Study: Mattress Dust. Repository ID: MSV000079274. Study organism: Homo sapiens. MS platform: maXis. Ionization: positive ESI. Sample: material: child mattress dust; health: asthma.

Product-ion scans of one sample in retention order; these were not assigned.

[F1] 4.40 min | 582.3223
1. '582.3215' '1.00'
2. '579.3141' '0.02'
3. '177.1101' '0.02'
4. '133.0861' '0.02'
5. '580.3140' '0.02'
6. '166.0901' '0.02'
7. '265.1650' '0.01'
8. '579.8123' '0.01'

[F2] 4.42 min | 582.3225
1. '582.3223' '1.00'
2. '579.3303' '0.04'
3. '579.8182' '0.03'
4. '177.1133' '0.03'
5. '580.3248' '0.03'
6. '188.0993' '0.02'

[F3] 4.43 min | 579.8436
1. '133.0870' '1.00'
2. '166.0888' '0.91'
3. '144.0782' '0.74'
4. '177.1104' '0.54'

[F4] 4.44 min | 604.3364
1. '604.3331' '1.00'
2. '177.1111' '0.05'
3. '601.8254' '0.03'
4. '133.0878' '0.03'
5. '144.0756' '0.03'
6. '601.3254' '0.03'
7. '602.3281' '0.02'
8. '166.0877' '0.02'
9. '254.1428' '0.01'
10. '602.2850' '0.01'

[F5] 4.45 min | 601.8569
1. '144.0753' '1.00'
2. '133.0869' '0.56'
3. '177.1096' '0.55'
4. '166.0911' '0.42'
5. '287.1504' '0.28'
6. '188.1010' '0.28'

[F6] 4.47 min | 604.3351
1. '604.3335' '1.00'
2. '177.1098' '0.07'
3. '144.0791' '0.05'

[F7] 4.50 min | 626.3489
1. '626.3477' '1.00'
2. '188.1034' '0.04'
3. '133.0874' '0.03'
4. '144.0776' '0.03'
5. '166.0889' '0.03'
6. '177.1109' '0.02'
7. '221.1384' '0.02'
8. '623.3333' '0.02'

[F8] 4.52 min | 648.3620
1. '648.3611' '1.00'
2. '646.3681' '0.03'
3. '188.1029' '0.03'
4. '177.1090' '0.02'
5. '221.1404' '0.02'
6. '166.0931' '0.02'

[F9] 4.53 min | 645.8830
1. '133.0853' '1.00'
2. '166.0896' '0.66'
3. '144.0773' '0.57'
4. '177.1130' '0.40'

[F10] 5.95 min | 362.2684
1. '240.2312' '1.00'
2. '307.2711' '0.53'
3. '262.2129' '0.26'
4. '241.2333' '0.09'
5. '126.0520' '0.08'
6. '314.1997' '0.06'
7. '183.1745' '0.05'
8. '227.2180' '0.05'
9. '355.2611' '0.05'
10. '296.1878' '0.05'
11. '337.2505' '0.03'
12. '341.2454' '0.03'
13. '234.1847' '0.03'
14. '288.1863' '0.03'

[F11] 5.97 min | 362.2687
1. '240.2317' '1.00'
2. '307.2693' '0.75'
3. '262.2130' '0.36'
4. '241.2346' '0.14'
5. '126.0530' '0.12'
6. '183.1763' '0.09'
7. '355.2600' '0.07'
8. '353.2450' '0.05'
9. '278.1787' '0.05'
10. '337.2486' '0.05'
11. '356.2679' '0.05'
12. '296.1882' '0.05'
13. '274.1667' '0.04'
14. '200.1284' '0.04'

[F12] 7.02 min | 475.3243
1. '475.3237' '1.00'
2. '405.1636' '0.11'
3. '423.1724' '0.08'
4. '369.1409' '0.07'
5. '387.1496' '0.06'
6. '351.1262' '0.06'
7. '406.1623' '0.05'
8. '370.1357' '0.04'
9. '389.1467' '0.02'
10. '407.1527' '0.02'
11. '424.1677' '0.02'
12. '269.1773' '0.02'
13. '428.1755' '0.02'
14. '367.1404' '0.02'

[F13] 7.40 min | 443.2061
1. '443.2027' '1.00'
2. '142.9377' '0.21'
3. '363.2444' '0.09'
4. '419.1697' '0.08'
5. '370.1928' '0.05'
6. '379.2036' '0.05'
7. '383.1611' '0.04'
8. '319.2160' '0.03'

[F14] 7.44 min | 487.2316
1. '487.2295' '1.00'
2. '142.9383' '0.19'
3. '419.1776' '0.15'
4. '352.3181' '0.14'
5. '367.2820' '0.07'
6. '401.1616' '0.07'
7. '407.2733' '0.07'
8. '383.1577' '0.06'
9. '308.2954' '0.04'
10. '437.1826' '0.04'
11. '195.0601' '0.04'
12. '353.3266' '0.03'
13. '420.1837' '0.03'
14. '438.1940' '0.03'

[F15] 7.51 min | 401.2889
1. '296.2948' '1.00'
2. '401.2870' '0.55'
3. '297.2974' '0.22'
4. '281.2467' '0.09'
5. '282.2501' '0.03'
6. '298.2991' '0.03'
7. '239.2352' '0.01'

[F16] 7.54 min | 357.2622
1. '357.2607' '1.00'
2. '282.2776' '0.17'
3. '283.2833' '0.03'

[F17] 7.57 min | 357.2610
1. '357.2587' '1.00'
2. '282.2785' '0.48'
3. '283.2788' '0.07'

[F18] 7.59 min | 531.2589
1. '531.2568' '1.00'
2. '411.3035' '0.12'
3. '451.2987' '0.07'
4. '142.9370' '0.07'
5. '412.3100' '0.04'
6. '452.2986' '0.03'

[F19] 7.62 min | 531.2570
1. '531.2547' '1.00'
2. '411.3061' '0.10'
3. '133.0867' '0.07'
4. '177.1136' '0.05'
5. '142.9381' '0.05'
6. '412.3045' '0.05'

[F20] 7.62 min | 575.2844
1. '575.2806' '1.00'
2. '455.3326' '0.10'
3. '456.3325' '0.07'
4. '495.3300' '0.04'

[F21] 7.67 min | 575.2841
1. '575.2827' '1.00'
2. '455.3290' '0.07'
3. '495.3254' '0.06'
4. '277.2139' '0.03'
5. '456.3344' '0.03'
6. '165.0907' '0.02'
7. '177.1140' '0.02'
8. '233.1895' '0.02'
9. '471.3223' '0.02'
10. '573.2512' '0.02'
11. '147.0775' '0.02'

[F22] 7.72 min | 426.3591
1. '322.3083' '1.00'
2. '307.2610' '0.58'
3. '323.3112' '0.26'
4. '308.2651' '0.17'
5. '426.3560' '0.11'
6. '324.3152' '0.05'
7. '95.0853' '0.04'
8. '109.1005' '0.03'
9. '309.2695' '0.03'
10. '135.1173' '0.02'
11. '93.0704' '0.02'
12. '105.0707' '0.02'
13. '151.1494' '0.02'
14. '265.2454' '0.01'

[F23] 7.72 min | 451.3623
1. '449.2854' '1.00'
2. '337.1629' '0.05'

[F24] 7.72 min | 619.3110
1. '619.3084' '1.00'
2. '499.3594' '0.06'
3. '539.3591' '0.02'
4. '537.3152' '0.01'
5. '500.3655' '0.01'
6. '617.4116' '0.01'

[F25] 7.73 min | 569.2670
1. '569.2626' '1.00'
2. '489.3078' '0.57'
3. '490.3122' '0.18'
4. '251.0803' '0.13'
5. '445.2820' '0.11'
6. '419.2631' '0.09'
7. '189.0452' '0.09'
8. '277.0930' '0.08'
9. '233.0706' '0.07'
10. '357.2332' '0.07'
11. '401.2543' '0.06'
12. '331.2091' '0.05'
13. '259.0855' '0.05'
14. '166.0869' '0.05'

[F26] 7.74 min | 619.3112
1. '619.3085' '1.00'
2. '499.3609' '0.06'
3. '500.3578' '0.02'
4. '539.3517' '0.01'
5. '239.0837' '0.01'
6. '617.2827' '0.01'

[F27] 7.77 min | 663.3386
1. '663.3358' '1.00'
2. '543.3875' '0.04'
3. '544.3884' '0.01'
4. '563.4037' '0.01'
5. '661.4570' '0.01'

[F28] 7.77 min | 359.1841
1. '359.1819' '1.00'
2. '247.0571' '0.46'
3. '296.2937' '0.12'
4. '269.2461' '0.12'
5. '248.0617' '0.07'
6. '270.2508' '0.06'
7. '143.0852' '0.06'
8. '297.2923' '0.05'
9. '188.1045' '0.04'
10. '249.0604' '0.04'
11. '141.0175' '0.04'
12. '171.0044' '0.03'

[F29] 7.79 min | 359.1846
1. '359.1823' '1.00'
2. '247.0562' '0.66'
3. '269.2467' '0.31'
4. '296.2895' '0.18'
5. '270.2503' '0.14'
6. '248.0627' '0.13'
7. '143.0848' '0.10'
8. '241.0010' '0.05'
9. '282.2758' '0.05'
10. '340.3347' '0.05'
11. '144.0922' '0.04'

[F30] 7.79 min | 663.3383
1. '663.3361' '1.00'
2. '543.3817' '0.05'
3. '544.3878' '0.01'
4. '661.4484' '0.01'
5. '545.3920' '0.01'
6. '583.3793' '0.01'
